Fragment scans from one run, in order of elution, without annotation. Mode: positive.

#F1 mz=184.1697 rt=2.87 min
93.033,4
113.936,8
113.966,6
116.936,5
127.095,6
127.113,4
141.957,11
142.063,5
151.067,6
157.006,5
159.968,25
160.965,6
163.113,9
168.143,5
171.067,6
179.023,4
179.146,5
181.123,7
184.171,100

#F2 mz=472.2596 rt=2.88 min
133.086,11
166.090,14
184.170,7
185.171,5
202.051,5
225.146,5
233.000,9
233.078,5
239.169,5
255.098,6
265.141,10
295.069,7
305.096,5
333.165,5
364.020,7
367.057,6
377.088,8
387.757,7
429.135,9
453.137,6
455.698,8
461.264,7
464.886,8
469.180,6
469.242,13
469.546,7
469.759,13
472.258,100

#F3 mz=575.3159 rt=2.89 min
79.049,10
117.087,8
133.088,7
259.168,10
261.106,7
261.129,7
300.677,7
305.172,11
313.206,8
323.196,11
335.168,9
337.108,33
365.144,9
410.248,8
411.967,8
436.349,11
457.224,8
462.679,12
512.075,8
513.283,9
519.298,9
557.148,7
564.321,11
564.838,12
565.827,8
572.034,9
572.318,9
575.315,100

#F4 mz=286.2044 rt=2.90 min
85.024,9
121.076,4
123.094,4
142.052,4
143.117,3
161.126,4
181.079,3
184.169,59
185.081,4
185.173,5
210.122,4
215.059,4
224.178,3
225.090,5
227.124,18
228.999,4
238.005,4
242.199,4
248.978,4
251.797,4
261.128,4
262.977,4
267.250,3
275.105,4
276.135,4
278.070,5
283.009,4
286.204,100

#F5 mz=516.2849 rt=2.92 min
103.040,5
105.030,4
119.083,4
131.069,4
133.081,7
133.100,4
144.077,11
145.048,5
166.090,15
175.156,5
193.155,11
197.032,4
211.170,8
221.076,5
233.078,8
240.117,5
298.171,5
306.113,5
307.018,5
307.152,14
309.175,4
323.095,5
423.230,4
436.042,5
513.200,5
513.268,5
513.769,9
516.283,100

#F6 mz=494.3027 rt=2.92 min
117.092,5
132.068,5
133.081,9
160.991,11
177.110,8
179.002,12
197.008,11
215.018,9
221.139,11
233.078,6
249.053,8
267.055,52
281.081,5
281.138,12
285.018,25
285.063,40
287.017,7
301.096,5
303.032,100
304.019,6
305.029,24
311.082,6
319.118,9
321.046,9
337.067,9
360.201,5
459.131,42
460.137,6

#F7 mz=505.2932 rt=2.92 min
144.074,8
149.059,5
160.992,9
166.087,7
179.006,6
197.012,20
215.020,4
233.080,8
249.045,8
267.053,31
285.066,22
293.146,5
294.032,5
295.051,100
295.178,6
296.057,8
296.139,6
307.036,5
311.089,8
313.061,72
314.064,5
315.054,6
316.036,7
391.741,4
459.133,26

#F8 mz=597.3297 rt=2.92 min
89.060,11
133.083,21
163.075,9
177.111,11
203.113,9
221.122,8
233.077,10
256.163,10
279.303,8
337.113,14
343.103,14
385.146,10
387.083,9
389.011,11
389.043,26
389.131,10
407.057,88
434.208,11
447.100,12
466.313,9
475.526,11
492.159,10
506.185,9
515.284,10
579.146,11
588.180,10
592.389,10
597.327,100

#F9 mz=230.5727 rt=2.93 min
105.031,100
106.035,13
145.014,7
149.058,16
150.064,8
160.991,27
163.029,21
178.999,29
181.037,8
197.012,34
207.052,18
212.100,4
215.026,28
225.064,14

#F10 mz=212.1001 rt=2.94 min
105.031,29
149.059,100
150.062,10

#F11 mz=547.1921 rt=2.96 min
233.080,10
337.106,100
338.109,22

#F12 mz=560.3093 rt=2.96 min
103.032,5
133.083,5
146.097,6
169.089,6
175.076,5
180.097,5
188.098,5
232.133,6
233.078,18
276.169,5
285.099,5
293.155,7
305.138,5
349.153,5
351.122,7
351.177,6
358.897,6
388.044,7
485.116,5
491.568,5
500.509,6
522.292,5
549.322,10
553.342,6
557.776,7
557.812,7
557.973,7
560.312,100

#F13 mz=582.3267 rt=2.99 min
89.055,15
133.004,6
133.083,53
155.102,8
177.115,14
199.028,6
243.154,13
265.145,13
267.120,6
269.184,7
280.848,6
301.017,5
327.958,6
337.007,12
337.098,19
338.112,6
353.081,7
375.196,6
413.218,7
416.083,5
463.128,5
487.551,8
502.654,8
526.212,6
567.069,5
571.333,5
580.807,5
582.323,100

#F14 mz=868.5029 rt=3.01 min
165.082,3
169.087,2
207.066,3
273.148,3
345.815,2
405.986,3
443.109,2
467.284,4
473.514,3
489.917,2
521.447,2
539.804,2
541.989,3
647.246,2
691.062,2
718.962,2
721.223,2
740.283,3
779.453,3
781.926,2
808.192,4
808.429,3
837.153,3
838.447,3
841.458,3
850.690,3
854.118,2
868.505,100

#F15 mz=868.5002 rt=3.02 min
261.077,7
273.120,5
294.080,4
309.187,5
384.068,4
460.281,5
505.129,4
529.251,8
536.238,4
540.349,4
566.049,4
570.194,5
623.806,5
653.411,4
657.782,5
669.178,4
676.144,7
693.366,5
710.128,7
731.199,4
778.114,4
796.993,4
806.681,4
808.885,10
850.073,4
858.168,5
862.502,8
868.503,100

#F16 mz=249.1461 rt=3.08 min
105.031,8
131.086,9
167.069,9
167.113,5
197.004,13
221.003,10
231.106,6
247.135,6
249.149,100

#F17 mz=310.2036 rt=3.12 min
81.065,6
85.025,39
93.069,5
100.083,9
107.084,4
121.062,4
121.100,10
125.105,4
129.053,6
133.083,5
136.073,6
149.099,12
150.098,6
160.979,4
187.068,4
200.908,5
205.062,5
214.963,5
217.127,5
221.148,5
223.115,4
233.033,4
251.125,14
257.107,7
289.093,4
292.204,6
294.213,6
310.205,100

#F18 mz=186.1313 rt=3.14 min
80.948,5
121.067,7
127.032,5
127.089,7
128.948,9
145.013,5
145.103,11
153.088,5
163.112,100
164.118,9
170.954,5
179.954,7
181.126,36
184.062,8
186.130,13

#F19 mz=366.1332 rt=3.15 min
94.039,30
125.068,40
148.113,38
157.100,40
162.129,32
175.131,37
179.051,23
179.107,62
183.081,33
191.184,44
207.108,27
223.010,53
233.189,26
243.103,100
244.856,25
246.101,29
247.080,30
251.136,26
251.192,27
255.162,25
266.081,26
276.112,38
291.119,25
309.026,33
313.141,29
326.000,30
346.690,33
347.188,40

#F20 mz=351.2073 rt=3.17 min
97.023,18
129.065,18
141.052,12
141.088,14
153.097,15
171.976,15
177.094,10
197.078,18
197.181,11
220.878,9
225.078,9
233.076,9
249.048,11
266.140,9
267.059,12
276.891,14
281.183,13
288.993,9
292.882,9
297.179,12
312.174,13
319.153,10
328.660,15
333.079,10
335.988,10
349.162,100
349.194,67

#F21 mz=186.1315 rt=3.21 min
93.031,6
107.051,5
113.961,4
127.090,8
128.089,7
139.082,8
145.106,9
145.930,6
163.002,4
163.114,100
169.960,9
181.122,14
186.130,20

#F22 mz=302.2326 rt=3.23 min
85.027,100
86.028,22
144.102,39
157.102,13
159.962,16
188.063,20
195.075,26
197.045,22
199.102,14
218.056,21
229.068,14
237.086,19
243.092,16
243.161,65
244.166,16
245.107,16
250.113,14
252.106,24
255.094,22
259.087,16
263.101,23
263.997,24
276.972,16
282.022,18
282.162,14
283.040,13
283.056,14
283.151,14

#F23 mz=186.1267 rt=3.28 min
84.958,6
127.095,32
134.948,11
143.083,5
143.938,8
145.016,7
145.105,37
146.045,10
153.048,10
163.073,6
163.116,100
164.030,6
164.117,9
165.115,5
168.076,5
176.059,13
181.125,40
183.127,5

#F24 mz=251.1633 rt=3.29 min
101.060,6
140.995,7
183.071,4
184.076,7
191.104,6
195.115,3
211.064,4
233.150,10
251.164,100

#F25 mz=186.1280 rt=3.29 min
81.066,5
99.060,5
103.054,4
118.944,5
125.061,4
127.092,21
128.099,8
145.010,5
145.103,44
159.032,4
163.115,100
173.059,8
181.116,9
181.910,9
184.094,6

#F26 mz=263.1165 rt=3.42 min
261.111,100
263.116,23

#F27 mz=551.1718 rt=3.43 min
160.991,15
179.001,9
197.012,15
215.025,5
244.091,5
278.072,7
295.088,20
296.094,6
313.048,23
313.095,26
315.053,5
317.090,6
331.062,100
331.126,5
332.065,17
333.061,41
334.061,11
400.117,4
515.195,51
516.196,16
517.205,7
551.177,17

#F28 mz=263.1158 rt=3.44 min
261.110,100
263.116,22

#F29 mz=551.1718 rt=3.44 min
160.991,9
197.009,17
215.033,8
261.113,8
264.931,8
268.103,8
274.229,7
295.091,32
311.183,10
313.067,13
313.102,27
314.055,10
314.103,8
315.101,10
331.066,100
332.069,14
333.061,22
337.116,8
341.091,10
389.081,8
411.194,7
433.163,11
515.195,88
516.203,16
539.815,7
548.319,8
549.260,13
549.299,12

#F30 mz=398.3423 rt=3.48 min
116.957,3
144.106,3
149.011,3
159.082,3
160.993,3
175.042,3
180.121,4
197.012,4
208.882,3
209.164,3
235.130,6
249.894,3
285.063,3
288.080,4
289.137,3
296.100,3
303.142,2
327.213,6
336.980,4
337.108,3
338.995,3
355.930,3
359.013,3
367.096,3
372.852,3
377.012,4
379.195,3
398.342,100

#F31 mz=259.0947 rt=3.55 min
111.079,1
128.116,2
145.047,2
147.096,1
182.092,2
183.137,1
195.094,1
199.149,1
203.011,1
205.079,1
217.133,1
235.001,2
235.959,2
237.037,1
238.010,1
239.102,2
259.096,100

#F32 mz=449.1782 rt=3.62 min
97.099,3
105.034,3
118.991,3
133.061,4
133.167,4
171.095,2
172.133,3
189.114,3
203.128,2
243.061,3
243.206,4
250.142,2
276.133,3
331.223,2
333.094,9
351.186,3
360.942,2
366.035,3
369.081,2
382.168,4
383.145,2
389.050,2
407.044,2
412.248,3
429.250,5
447.228,6
447.269,6
449.179,100

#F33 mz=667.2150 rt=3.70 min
159.082,5
320.214,4
337.108,81
338.110,19
353.101,100
353.179,5
354.100,23
355.108,6
358.158,4
372.037,4
419.072,4
479.092,4
592.189,4
622.025,8
665.251,5
665.327,6

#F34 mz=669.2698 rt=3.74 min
157.075,4
169.096,7
170.109,4
250.187,4
251.068,5
329.014,4
337.106,100
338.113,11
339.118,6
340.136,7
353.100,77
354.106,15
355.102,5
368.112,5
373.184,4
385.222,4
396.085,4
411.236,4
609.253,7
610.248,5
622.044,6
656.987,4
657.226,4
667.256,7
667.396,4
669.274,35

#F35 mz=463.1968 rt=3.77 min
137.060,6
145.100,6
218.087,8
239.008,8
239.128,6
239.167,9
244.164,6
257.098,8
261.116,7
271.114,6
292.156,7
335.075,7
342.164,8
345.286,6
379.172,7
386.224,8
387.211,9
409.918,7
414.824,7
420.913,6
421.076,8
423.222,7
425.078,8
433.239,8
460.337,6
461.150,7
461.249,19
463.193,100

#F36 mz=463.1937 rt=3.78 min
80.944,3
161.056,3
203.174,3
209.066,6
259.202,6
267.140,5
267.192,4
269.155,7
277.099,3
291.239,4
293.907,3
306.167,4
316.866,5
319.190,4
323.149,3
329.169,5
347.110,11
348.109,3
353.063,5
359.022,4
362.969,3
368.287,5
372.197,4
373.073,5
412.262,5
428.312,7
449.745,4
463.192,100

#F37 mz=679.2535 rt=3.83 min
149.098,6
227.109,7
249.217,7
251.124,5
269.115,6
307.664,5
337.104,35
353.191,6
365.136,100
365.178,5
366.132,16
407.050,5
407.752,5
432.402,5
492.008,5
513.157,5
517.005,5
536.996,4
591.067,4
593.249,5
611.795,5
636.082,5
641.078,5
663.562,5
676.280,5
677.385,10

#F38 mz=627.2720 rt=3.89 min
165.092,8
195.081,9
199.069,6
225.137,8
227.125,5
251.090,7
275.133,6
291.190,9
339.193,7
413.979,6
440.717,6
455.196,7
459.159,6
460.771,6
471.050,7
471.189,7
479.030,6
524.939,6
542.007,9
558.595,7
560.050,6
590.026,6
605.647,7
623.032,13
624.040,100
625.027,33
625.333,8
627.269,31

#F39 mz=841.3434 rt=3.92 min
227.124,6
247.210,6
257.130,5
297.013,5
376.101,7
377.176,6
439.202,5
451.784,6
464.084,5
471.189,5
477.191,6
493.448,5
524.088,5
526.844,7
531.369,7
538.180,5
645.199,5
670.122,8
721.303,7
745.683,5
779.207,5
781.182,6
781.338,8
789.504,5
791.758,7
816.978,5
839.478,5
841.345,100

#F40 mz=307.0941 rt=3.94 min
99.986,8
151.112,6
153.087,7
164.138,7
175.104,9
189.117,8
199.063,8
208.067,5
221.097,8
225.150,6
227.056,5
235.078,12
245.061,10
254.885,5
256.899,5
257.073,5
258.102,7
259.050,7
263.073,7
290.141,5
291.201,7
305.188,6
307.097,100

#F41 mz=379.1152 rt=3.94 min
92.939,5
111.117,8
127.109,7
133.969,11
147.122,4
149.071,9
170.099,5
197.127,4
215.073,7
233.188,7
285.066,4
286.058,6
289.091,5
289.151,8
331.215,4
335.094,4
335.215,4
348.702,6
369.024,7
377.208,10
379.116,100

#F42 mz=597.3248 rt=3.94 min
117.089,7
153.083,10
157.088,7
199.080,6
207.211,7
278.249,7
279.906,7
365.019,8
365.954,8
370.146,11
372.124,10
387.226,7
397.320,7
425.320,13
437.213,12
446.060,10
467.456,8
480.242,7
485.166,8
509.030,6
520.499,6
530.980,7
547.275,6
580.312,6
583.310,7
595.314,7
595.361,16
597.329,100

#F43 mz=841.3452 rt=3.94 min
91.052,10
161.090,7
166.079,6
169.104,7
221.132,9
293.207,10
304.282,6
335.269,7
371.208,6
434.958,9
442.208,6
442.397,7
464.163,8
482.718,7
496.738,9
542.093,6
649.111,7
691.003,7
693.226,7
710.543,7
721.301,10
724.330,9
777.374,9
781.334,23
782.341,28
783.323,10
789.865,9
841.340,100

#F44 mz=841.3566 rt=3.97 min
169.013,6
194.120,5
198.991,5
229.133,6
247.091,7
366.150,8
369.254,7
389.057,5
421.201,7
473.261,6
477.339,5
481.293,5
551.035,9
551.103,6
573.348,7
603.272,7
608.447,7
622.023,10
635.853,7
723.049,8
777.079,6
781.320,17
784.344,5
803.293,6
837.365,8
839.393,8
839.531,6
841.345,100

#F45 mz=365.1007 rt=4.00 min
148.051,10
180.986,24
198.988,8
211.095,9
225.079,8
225.118,7
231.096,7
255.063,11
277.074,10
303.156,8
315.091,11
320.210,9
324.232,14
332.215,7
342.066,8
347.220,10
363.175,7
363.224,6
363.250,9
365.102,100

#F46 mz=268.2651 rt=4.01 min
123.102,3
151.035,2
169.124,3
171.170,2
211.104,4
236.953,3
239.074,2
240.126,2
249.182,3
251.034,2
251.153,3
268.265,100

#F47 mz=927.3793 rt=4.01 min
194.103,4
237.083,4
268.265,5
287.063,5
334.160,4
341.220,4
365.218,3
409.264,4
434.731,5
442.169,4
443.088,6
470.230,4
485.333,5
516.272,4
584.297,5
627.294,5
724.059,4
738.774,5
750.096,6
769.007,4
867.364,11
868.370,10
868.558,4
868.965,4
880.859,4
905.415,4
923.531,7
927.379,100

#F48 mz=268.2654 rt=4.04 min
109.099,6
160.993,4
181.103,4
207.145,5
212.070,5
217.040,7
235.053,5
258.118,4
268.265,100

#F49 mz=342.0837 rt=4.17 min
105.031,94
106.034,21
149.058,100
150.064,10
163.074,7
182.974,8
200.986,5
212.982,8
239.001,18
265.014,25
266.018,6
267.017,6
281.036,5
283.027,82
284.032,13
285.030,9
340.115,11
342.082,22

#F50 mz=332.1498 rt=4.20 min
105.031,8
149.059,100
150.063,12

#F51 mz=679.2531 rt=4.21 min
337.056,5
337.107,49
338.106,21
339.117,5
359.214,5
363.113,4
365.137,100
366.141,29
367.149,7
538.400,5
677.444,6

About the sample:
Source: Homo sapiens
Mass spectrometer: maXis
Material: feces
Clinical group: healthy
Dataset: DrugMetabolism
